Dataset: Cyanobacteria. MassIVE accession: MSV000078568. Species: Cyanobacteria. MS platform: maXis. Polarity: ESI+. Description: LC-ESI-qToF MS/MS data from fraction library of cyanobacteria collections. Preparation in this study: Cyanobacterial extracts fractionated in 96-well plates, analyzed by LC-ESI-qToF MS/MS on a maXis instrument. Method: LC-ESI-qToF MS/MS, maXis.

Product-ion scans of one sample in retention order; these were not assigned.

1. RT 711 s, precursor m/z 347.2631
347.2585, 1.00
345.2461, 0.91
345.2007, 0.60
345.1502, 0.44
261.1311, 0.36
189.1242, 0.32
252.0081, 0.32
273.0627, 0.31
247.1305, 0.27
209.9521, 0.26
197.1136, 0.24

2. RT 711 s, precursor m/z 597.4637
339.1941, 1.00
340.1991, 0.38
595.3834, 0.22
226.9565, 0.20
367.2225, 0.15
368.2314, 0.13
362.9323, 0.09
158.9581, 0.08
311.1935, 0.07
492.5565, 0.06
529.8041, 0.06
263.1646, 0.06
207.8072, 0.06
341.1929, 0.06
385.2331, 0.06
532.3773, 0.06
257.1517, 0.05
420.2899, 0.05
235.1313, 0.05
371.1917, 0.05
216.2003, 0.05
247.1023, 0.05

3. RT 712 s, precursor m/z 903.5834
625.2669, 1.00
538.2548, 0.92
226.9514, 0.86
702.8627, 0.62
770.8438, 0.61
901.6091, 0.54
575.2598, 0.52
362.9239, 0.50
607.2622, 0.50
634.8788, 0.43
537.2525, 0.41
521.2512, 0.41
430.9140, 0.39
901.5936, 0.39
520.2585, 0.38
593.2664, 0.38
498.8988, 0.35
539.2551, 0.34
901.7211, 0.34
566.2537, 0.33
548.2759, 0.32
503.2468, 0.31

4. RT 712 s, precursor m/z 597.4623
339.1924, 1.00
595.3833, 0.43
340.1972, 0.39
367.2233, 0.14
226.9536, 0.13
369.2498, 0.11
178.0936, 0.11
551.4456, 0.11
257.1514, 0.08
562.3542, 0.08
297.1789, 0.08
311.2005, 0.07
492.5560, 0.07
158.9640, 0.06
293.1848, 0.06
191.1076, 0.06
252.1253, 0.06
313.1834, 0.06
221.0965, 0.06
216.9324, 0.05
594.6567, 0.05
343.2231, 0.05

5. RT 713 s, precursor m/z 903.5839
226.9502, 1.00
565.2398, 0.49
901.5876, 0.35
770.8570, 0.31
625.2625, 0.29
460.2242, 0.25
520.2454, 0.25
521.2463, 0.22
566.2472, 0.22
899.7082, 0.21
593.2677, 0.21
492.2578, 0.21
626.2659, 0.21
519.2428, 0.20
538.2568, 0.20
606.2894, 0.20
607.2477, 0.20
547.2676, 0.20
566.8909, 0.19
591.2532, 0.18
702.8626, 0.18
703.3484, 0.17

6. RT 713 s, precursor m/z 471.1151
469.3310, 1.00
172.1152, 0.25
469.2808, 0.23
469.3873, 0.18
265.9653, 0.16
263.1713, 0.11
226.9523, 0.10
116.0676, 0.09
468.7688, 0.09
158.9573, 0.09
447.9173, 0.08
413.3409, 0.07
468.2936, 0.07
173.0886, 0.07
387.1436, 0.07
417.3141, 0.07
150.1314, 0.07
200.9786, 0.07
268.9854, 0.07
270.9835, 0.07
181.1181, 0.07
242.2047, 0.07

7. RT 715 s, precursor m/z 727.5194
685.4310, 1.00
226.9534, 0.55
430.9082, 0.49
725.0095, 0.47
725.6581, 0.43
401.2270, 0.42
687.4492, 0.40
725.3443, 0.38
725.5086, 0.38
725.4176, 0.34
420.7092, 0.31
723.5314, 0.31
246.1208, 0.30
456.8398, 0.30
595.3417, 0.30
725.5802, 0.30
465.3879, 0.29
659.5197, 0.29
285.0184, 0.28
273.1445, 0.27
388.2628, 0.27
304.9807, 0.27

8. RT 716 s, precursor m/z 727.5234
725.6704, 1.00
362.9464, 0.87
681.4667, 0.86
685.4394, 0.84
119.0835, 0.81
725.5059, 0.73
681.5850, 0.70
725.4556, 0.70
185.1563, 0.67
293.1710, 0.67
641.4619, 0.62
659.5322, 0.61
226.9511, 0.57
724.6074, 0.55
209.1199, 0.53
686.4396, 0.52
724.5475, 0.52
704.6242, 0.49
265.9691, 0.48
334.9182, 0.48
386.2371, 0.47
369.2779, 0.46

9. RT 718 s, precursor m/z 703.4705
430.9142, 1.00
226.9539, 0.89
158.9642, 0.73
362.9318, 0.52
566.8903, 0.37
498.8950, 0.30
145.1061, 0.28
701.5057, 0.27
701.5853, 0.27
654.5406, 0.23
700.6205, 0.23
182.0802, 0.22
233.1173, 0.22
194.0890, 0.21
315.1185, 0.21
361.2284, 0.21
614.4486, 0.21
235.1233, 0.21
275.1737, 0.21
299.1894, 0.21
343.2812, 0.21
668.4709, 0.21

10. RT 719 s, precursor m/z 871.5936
593.2734, 1.00
594.2748, 0.66
592.2668, 0.51
533.2528, 0.44
430.9136, 0.19
362.9239, 0.15
869.7572, 0.14
494.5605, 0.14
270.9975, 0.13
534.2606, 0.13
321.2494, 0.12
869.2809, 0.12
442.2906, 0.12
869.5834, 0.11
496.5598, 0.11
566.8935, 0.11
595.2773, 0.11
101.0820, 0.10
443.2492, 0.10
587.4639, 0.10
661.4045, 0.10
318.2647, 0.10

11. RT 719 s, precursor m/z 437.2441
371.1588, 1.00
434.3461, 0.51
399.3671, 0.46
175.9602, 0.46
434.1855, 0.44
367.2220, 0.43
402.2667, 0.43
129.9806, 0.42
305.2545, 0.41
147.1111, 0.38
388.2383, 0.38
397.2152, 0.38
135.0069, 0.37
149.0260, 0.37
395.2154, 0.37
184.8859, 0.36
278.2404, 0.36
300.9769, 0.35
371.2704, 0.35
320.8644, 0.34
244.8702, 0.32
435.2207, 0.31

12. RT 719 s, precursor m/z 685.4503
683.4319, 1.00
263.1575, 0.18
619.4844, 0.18
484.8737, 0.17
235.1274, 0.16
444.2886, 0.15
375.2099, 0.15
217.1256, 0.14
277.1431, 0.14
683.5618, 0.14
225.1246, 0.14
341.0205, 0.14
253.1324, 0.13
516.4074, 0.13
137.1185, 0.13
148.0634, 0.13
245.1224, 0.13
392.2863, 0.13
626.3685, 0.13
245.1691, 0.12
496.3790, 0.12
289.2145, 0.12

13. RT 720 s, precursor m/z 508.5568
441.2972, 1.00
471.0978, 0.68
506.3682, 0.62
506.5604, 0.56
268.2959, 0.55
393.2956, 0.54
144.0793, 0.52
199.1316, 0.51
505.4890, 0.51
284.3128, 0.50
213.8054, 0.49
339.1494, 0.48
135.0045, 0.47
284.2874, 0.47
340.3522, 0.47
442.2934, 0.47
357.1437, 0.46
444.1292, 0.46
445.3040, 0.45
127.0376, 0.44
226.9521, 0.44
241.2723, 0.44

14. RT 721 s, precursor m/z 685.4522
683.4316, 1.00
263.1557, 0.20
235.1313, 0.18
401.1816, 0.15
404.9220, 0.15
379.9101, 0.14
208.1359, 0.13
226.9486, 0.12
343.2242, 0.12
498.9126, 0.12
265.1440, 0.12
119.8348, 0.12
277.1395, 0.11
362.9566, 0.11
615.4968, 0.11
642.4070, 0.11
130.1620, 0.11
362.2104, 0.11
380.9189, 0.11
273.1353, 0.11
683.5728, 0.11
185.0983, 0.11

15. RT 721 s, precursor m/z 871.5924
593.2703, 1.00
592.2713, 0.73
534.2572, 0.42
533.2433, 0.42
594.2733, 0.40
226.9528, 0.37
611.1854, 0.25
595.2882, 0.25
455.3013, 0.23
452.5140, 0.17
243.9379, 0.15
520.2522, 0.15
430.9199, 0.15
869.6742, 0.13
593.3762, 0.12
596.3193, 0.12
634.8607, 0.12
464.9013, 0.12
566.8873, 0.12
800.0144, 0.12
158.9648, 0.11
460.9335, 0.11

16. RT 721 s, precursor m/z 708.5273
495.2640, 1.00
551.3241, 0.63
663.4522, 0.59
439.2019, 0.43
664.4537, 0.34
552.3344, 0.28
226.9508, 0.26
496.2664, 0.24
607.3834, 0.23
383.1420, 0.16
705.5135, 0.13
665.4546, 0.12
706.5240, 0.12
413.2410, 0.11
319.3300, 0.10
497.2743, 0.10
539.3694, 0.09
608.3882, 0.09
247.1352, 0.09
338.9110, 0.09
447.9353, 0.08
265.9561, 0.08

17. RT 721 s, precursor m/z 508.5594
469.3454, 1.00
256.2629, 0.86
447.2745, 0.61
226.0686, 0.60
492.5527, 0.59
105.0688, 0.58
280.2614, 0.58
336.8083, 0.57
424.3471, 0.57
443.3786, 0.57
505.2997, 0.55
507.0014, 0.55
154.1621, 0.54
291.2069, 0.54
441.2884, 0.54
286.3152, 0.53
471.0931, 0.52
166.9759, 0.51
320.0022, 0.51
226.1015, 0.50
226.2541, 0.49
254.2951, 0.49

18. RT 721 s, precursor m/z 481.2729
441.2960, 1.00
413.2614, 0.44
479.2820, 0.40
478.2912, 0.36
479.2454, 0.31
442.3002, 0.31
221.1541, 0.26
240.2657, 0.26
219.0203, 0.25
453.2690, 0.25
479.5362, 0.21
257.7712, 0.21
414.0948, 0.21
325.0649, 0.21
456.9954, 0.21
461.5146, 0.21
343.1248, 0.20
478.3330, 0.20
311.2267, 0.19
232.9795, 0.19
243.9410, 0.18
416.1376, 0.18

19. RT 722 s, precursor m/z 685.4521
683.4323, 1.00
683.5266, 0.24
619.4940, 0.22
665.4591, 0.20
496.2705, 0.14

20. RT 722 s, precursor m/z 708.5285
495.2667, 1.00
663.4551, 0.59
551.3268, 0.48
664.4575, 0.42
496.2702, 0.31
439.2014, 0.29
552.3330, 0.25
607.3929, 0.25
608.3901, 0.12
665.4562, 0.11
497.2733, 0.09
363.1695, 0.07
383.1404, 0.06
440.2026, 0.05
666.4619, 0.05
705.3977, 0.04
215.1053, 0.04
311.3017, 0.04
553.3477, 0.04
214.1406, 0.04
384.1412, 0.04
609.3867, 0.04

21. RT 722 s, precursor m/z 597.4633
259.1311, 1.00
219.0997, 0.72
218.1266, 0.51
298.1913, 0.35
258.1584, 0.35
595.3809, 0.31
253.1533, 0.21
217.1226, 0.15
257.1484, 0.14
367.2248, 0.14
368.2345, 0.12
158.9630, 0.11
220.1023, 0.11
250.1168, 0.10
299.1970, 0.08
369.2363, 0.08
226.9515, 0.08
254.1534, 0.07
244.1457, 0.07
192.1122, 0.06
552.4536, 0.06
362.9319, 0.06

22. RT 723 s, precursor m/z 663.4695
495.2646, 1.00
439.2016, 0.66
496.2646, 0.40
551.3304, 0.32
608.3961, 0.24
383.1432, 0.24
158.9710, 0.22
219.0995, 0.18
607.3909, 0.17
553.3426, 0.16
235.1327, 0.15
259.1255, 0.15
440.2093, 0.15
311.2876, 0.14
318.2123, 0.14
362.9288, 0.14
323.2001, 0.13
661.4266, 0.13
472.4358, 0.13
217.1145, 0.13
335.2005, 0.13
497.2823, 0.12

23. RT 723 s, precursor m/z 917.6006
257.1004, 1.00
639.3032, 0.20
261.1322, 0.19
579.2791, 0.18
579.2480, 0.17
914.6517, 0.12
494.5602, 0.12
338.9636, 0.11
257.1625, 0.11
226.9520, 0.10
915.6155, 0.10
258.1018, 0.10
503.2575, 0.09
251.1651, 0.09
295.1561, 0.09
273.1805, 0.09
421.1623, 0.09
598.4428, 0.09
439.2512, 0.09
454.9241, 0.09
566.2584, 0.09
640.2789, 0.09

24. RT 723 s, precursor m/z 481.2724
441.2990, 1.00
287.0911, 0.35
478.3239, 0.29
289.1848, 0.27
302.2734, 0.24
189.0226, 0.23
361.2848, 0.21
411.2190, 0.21
479.2796, 0.20
274.1349, 0.20
264.9378, 0.19
200.1441, 0.18
315.1677, 0.18
405.2579, 0.18
471.8738, 0.18
479.3286, 0.18
299.1651, 0.17
419.2165, 0.17
108.0759, 0.16
175.9475, 0.16
324.8761, 0.16
391.3226, 0.16

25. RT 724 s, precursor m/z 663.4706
495.2702, 1.00
439.2035, 0.89
496.2722, 0.48
551.3250, 0.37
661.4868, 0.35
440.2132, 0.29
607.3926, 0.29
608.4008, 0.27
383.1360, 0.22
219.1001, 0.21
235.1261, 0.17
441.2119, 0.14
526.3251, 0.12
609.3927, 0.12
384.1474, 0.11
552.3402, 0.11
618.5134, 0.11
326.0641, 0.10
349.0923, 0.10
229.1339, 0.09
291.1911, 0.09
327.0800, 0.09

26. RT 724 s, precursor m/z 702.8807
495.2671, 1.00
430.9105, 0.96
663.4518, 0.58
551.3312, 0.37
226.9513, 0.37
700.5109, 0.36
158.9654, 0.27
498.9002, 0.20
699.4340, 0.20
439.2024, 0.16
607.3937, 0.14
294.9374, 0.14
412.2470, 0.12
685.4316, 0.11
231.1499, 0.11
275.0745, 0.10
203.0479, 0.10
371.3098, 0.10
287.1451, 0.09
603.4025, 0.09
700.9519, 0.09
291.1911, 0.09

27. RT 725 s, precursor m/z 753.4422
685.4352, 1.00
686.4334, 0.60
94.0643, 0.17
687.4507, 0.11
688.4373, 0.08
751.5600, 0.08
709.3828, 0.07
95.0716, 0.06
712.4368, 0.06
243.0990, 0.06
383.1397, 0.06
489.7044, 0.05
711.3680, 0.05
205.0821, 0.05
383.2877, 0.05
686.5224, 0.05
415.3188, 0.05
619.4940, 0.05
751.5054, 0.05
710.3926, 0.05
129.9874, 0.04
434.1987, 0.04

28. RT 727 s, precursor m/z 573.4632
273.1468, 1.00
235.1321, 0.21
274.1489, 0.19
275.1605, 0.14
231.1355, 0.11
315.1948, 0.10
245.1512, 0.08
316.2024, 0.06
361.2338, 0.06
527.4466, 0.05
344.2327, 0.05
232.1423, 0.04
343.2221, 0.04
345.2371, 0.04
347.2513, 0.04
175.1050, 0.03
191.1037, 0.03
301.2018, 0.03

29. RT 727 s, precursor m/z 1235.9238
273.1466, 1.00
573.4524, 0.41
577.4808, 0.27
574.4459, 0.23
275.1597, 0.22
235.1299, 0.22
685.4409, 0.16
274.1498, 0.14
578.4775, 0.14
315.1917, 0.12
226.9531, 0.11
347.2503, 0.11
344.2339, 0.10
345.2343, 0.08
527.4391, 0.08
664.4566, 0.07
231.1345, 0.06
686.4293, 0.06
276.1668, 0.05
343.2214, 0.05
990.1755, 0.05
253.2531, 0.04

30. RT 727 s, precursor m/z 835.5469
173.0794, 1.00
226.9505, 0.20
175.1254, 0.11
702.8676, 0.08
174.0806, 0.07
686.4308, 0.07
362.9234, 0.07
566.9250, 0.07
685.4397, 0.07
566.8866, 0.06
702.9386, 0.06
498.9059, 0.06
174.1282, 0.05
430.9141, 0.05
158.1100, 0.04
191.0958, 0.04
667.4257, 0.04
336.9333, 0.04
171.1122, 0.04
493.1450, 0.04
293.0949, 0.04
255.9418, 0.04

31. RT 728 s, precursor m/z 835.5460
173.0779, 1.00
226.9493, 0.25
566.8772, 0.10
174.0814, 0.10
685.4356, 0.07
634.8913, 0.06
176.1451, 0.06
294.9388, 0.05
362.9276, 0.05
430.9096, 0.05
702.8650, 0.05
833.5664, 0.05
158.9651, 0.04
635.8996, 0.04
172.1201, 0.04
504.3479, 0.03
275.0895, 0.03
328.2610, 0.03
355.0585, 0.03
687.4354, 0.03
489.2718, 0.03
512.2733, 0.03

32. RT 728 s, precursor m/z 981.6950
319.2260, 1.00
685.4323, 0.76
686.4409, 0.32
315.1035, 0.26
320.2313, 0.24
315.2264, 0.23
321.2316, 0.14
317.2096, 0.13
318.2084, 0.12
226.9500, 0.12
158.9611, 0.12
321.1921, 0.12
664.4540, 0.12
117.8719, 0.11
315.1901, 0.10
269.0974, 0.10
319.1493, 0.09
251.0692, 0.09
650.4079, 0.09
755.5159, 0.09
281.0742, 0.08
294.0243, 0.08

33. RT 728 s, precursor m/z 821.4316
685.4274, 1.00
686.4332, 0.66
226.9531, 0.23
163.1183, 0.13
488.3306, 0.12
162.1235, 0.12
160.1086, 0.11
164.1435, 0.10
687.4470, 0.10
154.0977, 0.09
285.0976, 0.09
604.2891, 0.09
158.1100, 0.08
361.2602, 0.08
157.0841, 0.08
485.8016, 0.08
819.4618, 0.08
183.0414, 0.08
266.0677, 0.07
566.9302, 0.07
471.2795, 0.07
295.1306, 0.07

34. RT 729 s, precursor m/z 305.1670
303.1119, 1.00
228.2059, 0.57
272.9454, 0.57
213.1652, 0.55
303.1365, 0.54
163.9966, 0.48
285.1746, 0.47
197.1651, 0.46
219.0669, 0.42
303.1854, 0.38
235.8268, 0.36
237.0627, 0.36
233.1187, 0.35

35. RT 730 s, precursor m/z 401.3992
399.2136, 1.00
277.2619, 0.82
226.9424, 0.32
399.2679, 0.31
265.2633, 0.28
331.3098, 0.25
356.2596, 0.23
205.1741, 0.23
109.0723, 0.21
184.8922, 0.21
313.2861, 0.20
399.4651, 0.20
335.2395, 0.19
149.1028, 0.19
198.9554, 0.18
129.9897, 0.16
197.9648, 0.16
258.1061, 0.16
291.2755, 0.16
358.2261, 0.15
123.1169, 0.15
137.1367, 0.15

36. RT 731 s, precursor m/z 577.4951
235.1306, 1.00
194.1265, 0.26
347.2518, 0.22
236.1333, 0.19
348.2580, 0.17
177.1240, 0.17
349.2715, 0.11
275.1622, 0.11
574.4495, 0.11
209.1132, 0.10
320.2659, 0.09
195.1316, 0.07
575.3733, 0.07
575.4294, 0.07
317.2142, 0.06
249.1497, 0.05
176.1170, 0.05
263.1615, 0.05
378.3369, 0.04
110.0333, 0.04
234.1594, 0.04
254.2821, 0.04

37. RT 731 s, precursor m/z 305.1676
303.0996, 1.00
303.2282, 0.48
102.9505, 0.46
212.2427, 0.42
303.1635, 0.42
303.1335, 0.39
119.0823, 0.38
215.8577, 0.38
243.0735, 0.37
180.1006, 0.36
300.2105, 0.32
157.1178, 0.31
161.1381, 0.31

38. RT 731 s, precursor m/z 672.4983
275.1611, 1.00
398.2288, 0.70
399.2315, 0.50
235.1332, 0.47
628.5318, 0.42
670.4562, 0.37
233.1098, 0.36
346.2386, 0.31
226.9613, 0.30
430.2560, 0.28
669.4999, 0.27
627.5239, 0.25
193.0820, 0.25
311.2860, 0.25
670.6044, 0.25
530.4404, 0.24
670.5011, 0.24
171.1480, 0.23
181.0845, 0.23
158.9661, 0.23
388.2530, 0.23
370.2342, 0.22

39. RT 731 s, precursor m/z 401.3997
129.9880, 1.00
277.2666, 0.81
399.2146, 0.72
317.2895, 0.68
205.1684, 0.57
337.1390, 0.52
399.2825, 0.49
315.1625, 0.43
73.0043, 0.43
305.2977, 0.38
135.0979, 0.36
399.1534, 0.35
150.1351, 0.34
255.0409, 0.34
345.3131, 0.34
95.0597, 0.34
226.9413, 0.34
226.9636, 0.34
231.0912, 0.34
273.0542, 0.34
333.3229, 0.34
345.1579, 0.34

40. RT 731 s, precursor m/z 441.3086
438.2431, 1.00
438.7946, 0.98
439.2880, 0.94
439.3340, 0.87
217.1075, 0.84
401.2728, 0.84
439.5135, 0.81
313.9769, 0.69
371.2273, 0.69
109.1015, 0.68
134.0950, 0.68
243.0952, 0.68
246.1726, 0.68
343.7290, 0.66
305.1564, 0.61
276.1167, 0.60
373.1694, 0.58
265.9606, 0.56
304.9723, 0.56
307.1057, 0.56
275.1024, 0.53
439.2361, 0.48

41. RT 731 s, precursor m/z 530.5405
226.9510, 1.00
442.3458, 0.51
158.9653, 0.48
486.4245, 0.41
498.9119, 0.40
200.9460, 0.36
528.5399, 0.34
136.1163, 0.34
227.2514, 0.34
189.0982, 0.33
488.3877, 0.33
311.9357, 0.32
460.3735, 0.30
496.4576, 0.30
498.2989, 0.29
307.9500, 0.28
273.1866, 0.28
528.3755, 0.28
182.1274, 0.27
527.2858, 0.27
307.2312, 0.27
441.3194, 0.27

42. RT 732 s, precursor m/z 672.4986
398.2280, 1.00
275.1590, 0.82
313.1750, 0.43
226.9525, 0.32
399.2330, 0.29
314.1783, 0.26
669.4726, 0.26
276.1590, 0.24
670.4842, 0.18
607.4764, 0.18
265.9538, 0.17
670.4089, 0.17
347.2549, 0.16
470.3622, 0.15
669.4014, 0.15
342.2089, 0.15
346.2422, 0.15
623.4871, 0.15
136.1298, 0.14
192.1125, 0.14
669.6174, 0.13
246.1629, 0.13

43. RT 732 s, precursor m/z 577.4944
194.1280, 1.00
235.1291, 0.74
177.1254, 0.45
347.2548, 0.40
349.2694, 0.27
236.1366, 0.23
575.3734, 0.21
234.1604, 0.21
195.1331, 0.19
176.1174, 0.19
207.0949, 0.16
209.1135, 0.15
153.0485, 0.15
263.1595, 0.15
110.0342, 0.14
129.9847, 0.13
365.2621, 0.13
261.1750, 0.12
319.2095, 0.12
574.4285, 0.12
492.5402, 0.11
217.7996, 0.10

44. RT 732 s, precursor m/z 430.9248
226.9506, 1.00
429.3141, 0.30
158.9668, 0.20
312.2962, 0.11
233.1186, 0.10
428.3222, 0.09
362.2435, 0.09
294.9424, 0.08
149.0302, 0.08
184.8949, 0.07
361.2252, 0.07
226.9992, 0.07
245.0997, 0.07
292.1779, 0.07
365.1915, 0.07
210.0858, 0.06
365.2485, 0.06
133.0911, 0.06
429.1419, 0.06
429.2738, 0.06
362.9378, 0.06
228.9577, 0.06

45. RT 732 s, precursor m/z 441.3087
438.2347, 1.00
184.8949, 0.42
371.1655, 0.38
176.0667, 0.35
371.0620, 0.34
213.1651, 0.33
399.2225, 0.33
150.1300, 0.32
237.2403, 0.32
315.1585, 0.29
401.3240, 0.29
439.2108, 0.29
135.1127, 0.27
423.4039, 0.27
221.1033, 0.26
373.1449, 0.25
403.3831, 0.25
401.2739, 0.25
439.3400, 0.25
439.2517, 0.24
414.8753, 0.24
437.2492, 0.24

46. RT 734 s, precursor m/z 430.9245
226.9523, 1.00
429.3193, 0.24
90.9752, 0.15
158.9646, 0.13
215.0930, 0.12
261.1458, 0.10
416.2598, 0.10
428.3485, 0.10
312.2984, 0.09
228.9565, 0.08
361.1057, 0.08
184.8833, 0.08
394.2944, 0.08
176.0499, 0.08
362.9387, 0.07
429.1578, 0.07
363.9355, 0.07
367.2296, 0.07
405.9218, 0.07
287.1442, 0.07
294.9362, 0.07
365.1814, 0.07

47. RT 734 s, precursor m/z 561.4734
559.3750, 1.00
559.5063, 0.57
559.4089, 0.56
173.0850, 0.54
558.5031, 0.50
231.1855, 0.46
282.2836, 0.45
265.2026, 0.44
296.3185, 0.44
235.1315, 0.43
558.5548, 0.43
222.1673, 0.41
516.3395, 0.41
276.1636, 0.40
212.2374, 0.38
281.1683, 0.38
304.9243, 0.38
493.2679, 0.38
530.3156, 0.38
270.2840, 0.37
283.2772, 0.37
559.2932, 0.37

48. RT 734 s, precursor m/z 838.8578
226.9499, 1.00
173.0813, 0.36
566.8795, 0.32
430.9169, 0.27
634.8621, 0.24
702.8624, 0.22
773.5047, 0.15
498.8942, 0.15
635.8793, 0.15
281.9494, 0.13
771.4362, 0.13
153.0946, 0.12
703.8714, 0.12
159.9722, 0.12
417.1370, 0.12
158.9652, 0.12
303.2626, 0.12
261.1265, 0.11
431.9324, 0.11
469.9384, 0.11
721.6420, 0.11
733.5011, 0.11

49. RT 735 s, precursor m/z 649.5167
519.3655, 1.00
495.2683, 0.49
439.2033, 0.43
263.1283, 0.39
647.4672, 0.37
607.3722, 0.35
646.4888, 0.30
207.1041, 0.29
647.5391, 0.28
430.9216, 0.26
313.2705, 0.25
362.9245, 0.22
158.9633, 0.21
234.1649, 0.21
355.2300, 0.21
264.1710, 0.21
335.2628, 0.21
520.3763, 0.21
189.0938, 0.20
448.9147, 0.20
166.1319, 0.19
287.2342, 0.19

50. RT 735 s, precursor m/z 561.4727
559.4310, 1.00
515.3290, 0.96
559.3735, 0.96
226.9580, 0.94
282.3027, 0.78
103.0198, 0.77
421.4534, 0.72
149.1406, 0.70
528.4407, 0.67
559.5154, 0.65
336.2150, 0.63
207.1306, 0.60
381.0565, 0.60
232.9927, 0.57
275.1582, 0.56
218.9271, 0.55
247.1332, 0.54
332.8419, 0.54
144.1347, 0.52
271.0836, 0.51
212.2323, 0.50
375.0917, 0.50

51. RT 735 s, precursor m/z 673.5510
275.1620, 1.00
628.5408, 0.29
627.5328, 0.28
629.3826, 0.23
470.3711, 0.23
226.9506, 0.19
345.2371, 0.18
232.1415, 0.15
671.4865, 0.15
346.2444, 0.15
631.3826, 0.15
313.1772, 0.14
671.4190, 0.13
175.1121, 0.12
671.5288, 0.12
273.1432, 0.12
363.2444, 0.12
278.2296, 0.11
381.2235, 0.10
471.3792, 0.10
275.2000, 0.10
337.2152, 0.10

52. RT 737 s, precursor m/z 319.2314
317.1164, 1.00
317.2105, 0.62
252.9685, 0.48
257.1975, 0.44
293.1940, 0.43
121.0623, 0.41
136.0795, 0.41
190.9035, 0.38
183.9450, 0.38
303.1386, 0.35
160.1328, 0.34
229.1910, 0.31
233.1504, 0.31
121.0295, 0.30
133.0977, 0.30

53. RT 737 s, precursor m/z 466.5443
463.2933, 1.00
464.2945, 0.80
265.9616, 0.53
381.1649, 0.50
167.0356, 0.49
463.4745, 0.46
419.3419, 0.43
431.2820, 0.43
261.9186, 0.42
227.2105, 0.41
337.1674, 0.40
379.1363, 0.40
123.1154, 0.37
191.0712, 0.37
295.0500, 0.37
215.0819, 0.36
300.9631, 0.36
309.1990, 0.36
464.1740, 0.36
112.0517, 0.35
267.2743, 0.35
338.1764, 0.35

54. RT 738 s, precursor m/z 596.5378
226.9503, 1.00
492.5537, 0.61
256.1906, 0.58
158.9658, 0.49
282.3112, 0.49
291.2719, 0.45
257.1967, 0.40
362.9313, 0.39
581.4680, 0.38
594.6420, 0.35
331.2707, 0.34
396.9095, 0.34
299.1565, 0.32
229.1992, 0.31
558.5420, 0.31
254.2734, 0.30
343.2243, 0.30
312.3332, 0.30
341.2083, 0.29
366.2958, 0.29
303.2263, 0.28
594.3734, 0.28

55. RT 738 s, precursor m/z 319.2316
317.2087, 1.00
160.1096, 0.99
316.2056, 0.65
249.9084, 0.59
317.1166, 0.58
215.1745, 0.51
251.1010, 0.50
232.9977, 0.49
136.0817, 0.47
253.0657, 0.47
317.0784, 0.45
121.0487, 0.44
253.8733, 0.44

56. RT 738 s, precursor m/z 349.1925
347.2578, 1.00
347.1560, 0.67
139.1409, 0.53
333.3197, 0.42
347.1412, 0.41
184.0658, 0.39
207.0266, 0.39

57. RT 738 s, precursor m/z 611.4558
235.1288, 1.00
263.1592, 0.52
611.4475, 0.39
347.2543, 0.37
264.1617, 0.17
350.2702, 0.16
609.3810, 0.15
609.6371, 0.15
283.2611, 0.15
349.2704, 0.15
505.4526, 0.15
195.0732, 0.13
192.1137, 0.13
609.3411, 0.13
261.1327, 0.12
336.9325, 0.12
460.1778, 0.12
609.4399, 0.12
235.1709, 0.12
319.2233, 0.12
121.0619, 0.11
575.4629, 0.11

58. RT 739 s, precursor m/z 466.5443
265.9618, 1.00
463.7796, 0.99
463.4675, 0.94
242.2819, 0.90
199.1033, 0.88
464.2612, 0.86
427.2782, 0.80
463.3124, 0.79
363.2258, 0.73
197.9680, 0.67
124.0173, 0.64
242.2433, 0.64
226.9556, 0.59
239.9820, 0.58
313.0403, 0.58
127.1479, 0.57
420.3200, 0.56
463.2696, 0.56
90.9808, 0.54
464.2281, 0.53
226.9359, 0.51
304.2157, 0.51

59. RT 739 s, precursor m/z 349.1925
347.2533, 1.00
347.1289, 0.45
347.1831, 0.36
308.2755, 0.35
347.1533, 0.34
169.9767, 0.34
239.0741, 0.32
218.1853, 0.30
302.2589, 0.30
213.9538, 0.28
214.9648, 0.28
347.1966, 0.28
136.0816, 0.27
204.1573, 0.26
143.0853, 0.25

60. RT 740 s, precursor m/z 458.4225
455.3075, 1.00
456.3224, 0.75
236.1517, 0.55
354.1087, 0.49
393.2097, 0.47
455.2532, 0.43
130.0782, 0.40
189.0878, 0.39
387.2512, 0.38
234.1627, 0.37
418.4181, 0.37
57.9562, 0.36
184.9849, 0.36
393.2845, 0.36
333.1096, 0.35
331.0685, 0.34
235.1987, 0.33
240.2753, 0.33
289.1029, 0.33
156.9911, 0.32
265.9646, 0.30
454.4564, 0.30

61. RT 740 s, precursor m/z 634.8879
226.9523, 1.00
430.9125, 0.52
362.9228, 0.49
158.9646, 0.21
498.8976, 0.21
545.3975, 0.14
631.5032, 0.14
219.1031, 0.13
396.9220, 0.13
633.2751, 0.13
90.9772, 0.13
279.2668, 0.12
227.0361, 0.12
632.4517, 0.12
195.0679, 0.11
631.4431, 0.11
281.2485, 0.11
122.1084, 0.11
309.2893, 0.11
390.2165, 0.10
431.9196, 0.10
562.6058, 0.10

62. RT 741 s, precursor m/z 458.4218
455.3087, 1.00
234.1647, 0.89
456.2762, 0.71
393.2058, 0.70
456.3145, 0.69
91.0571, 0.59
169.1275, 0.47
124.1137, 0.46
456.7592, 0.46
456.4419, 0.45
357.1636, 0.45
267.9481, 0.44
321.8818, 0.44
162.9954, 0.43
455.5185, 0.43
123.1155, 0.42
256.9585, 0.41
394.2156, 0.41
331.1490, 0.40
156.1328, 0.38
326.0929, 0.38
418.3943, 0.38

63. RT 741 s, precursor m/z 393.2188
149.0231, 1.00
391.2065, 0.79
378.2461, 0.74
323.0571, 0.69
226.9507, 0.58
121.0974, 0.55
281.1792, 0.55
123.0802, 0.54
269.0173, 0.51
391.2554, 0.50
135.0026, 0.46
160.1178, 0.46
315.1642, 0.46
157.9002, 0.45
391.3188, 0.44
